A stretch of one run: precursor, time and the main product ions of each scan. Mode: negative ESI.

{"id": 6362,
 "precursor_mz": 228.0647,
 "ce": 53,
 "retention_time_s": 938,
 "peaks": [[61.989, 7], [78.959, 100], [89.988, 7], [91.993, 12]]}

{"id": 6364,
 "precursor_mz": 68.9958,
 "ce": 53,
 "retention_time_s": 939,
 "peaks": [[66.578, 100]]}

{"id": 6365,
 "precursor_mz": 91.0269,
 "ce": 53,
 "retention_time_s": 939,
 "peaks": [[52.155, 92], [52.763, 85], [52.947, 81], [59.255, 77], [65.565, 79], [79.293, 91], [87.066, 88], [87.726, 100]]}

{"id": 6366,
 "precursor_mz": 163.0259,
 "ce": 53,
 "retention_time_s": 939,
 "peaks": [[56.829, 45], [61.989, 100], [67.194, 45], [78.361, 52], [96.157, 53], [106.285, 59], [113.696, 63], [134.439, 61]]}

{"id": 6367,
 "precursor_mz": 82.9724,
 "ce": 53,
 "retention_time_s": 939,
 "peaks": [[52.581, 74], [54.359, 86], [60.146, 87], [81.013, 100]]}

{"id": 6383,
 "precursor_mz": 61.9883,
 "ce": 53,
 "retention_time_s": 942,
 "peaks": [[61.988, 100]]}

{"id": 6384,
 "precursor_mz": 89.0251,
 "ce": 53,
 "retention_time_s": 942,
 "peaks": [[57.337, 3], [70.952, 2], [71.014, 2], [71.116, 2], [75.648, 2], [78.330, 2], [89.025, 100]]}

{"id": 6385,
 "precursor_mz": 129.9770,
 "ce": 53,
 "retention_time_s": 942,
 "peaks": [[52.028, 4], [61.988, 100], [74.054, 5]]}

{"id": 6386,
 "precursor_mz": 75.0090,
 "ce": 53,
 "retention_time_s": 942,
 "peaks": [[58.817, 10], [68.094, 12], [75.009, 100]]}

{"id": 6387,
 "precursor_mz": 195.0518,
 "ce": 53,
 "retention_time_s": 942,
 "peaks": [[59.014, 58], [75.009, 88], [91.990, 100], [106.893, 57], [195.052, 92]]}

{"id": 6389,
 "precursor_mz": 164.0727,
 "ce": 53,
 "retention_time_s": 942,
 "peaks": [[52.490, 78], [75.722, 95], [96.602, 100]]}

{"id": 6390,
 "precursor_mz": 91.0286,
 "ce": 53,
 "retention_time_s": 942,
 "peaks": [[51.653, 98], [61.282, 95], [70.533, 93], [79.223, 99], [84.839, 100]]}

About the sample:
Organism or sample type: Mus musculus
Mass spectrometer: Thermo Q Exactive Orbitrap
Time: 4 h after injection
Dose: 3 µg per mouse
Treatment: intracerebroventricular leptin
Material: duodenum intestinal content
Run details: sample source: Intestinal content; chromatography: HILIC; Merck SeQuant ZIC-HILIC (150 x 2.1 mm, 5 µm)
Data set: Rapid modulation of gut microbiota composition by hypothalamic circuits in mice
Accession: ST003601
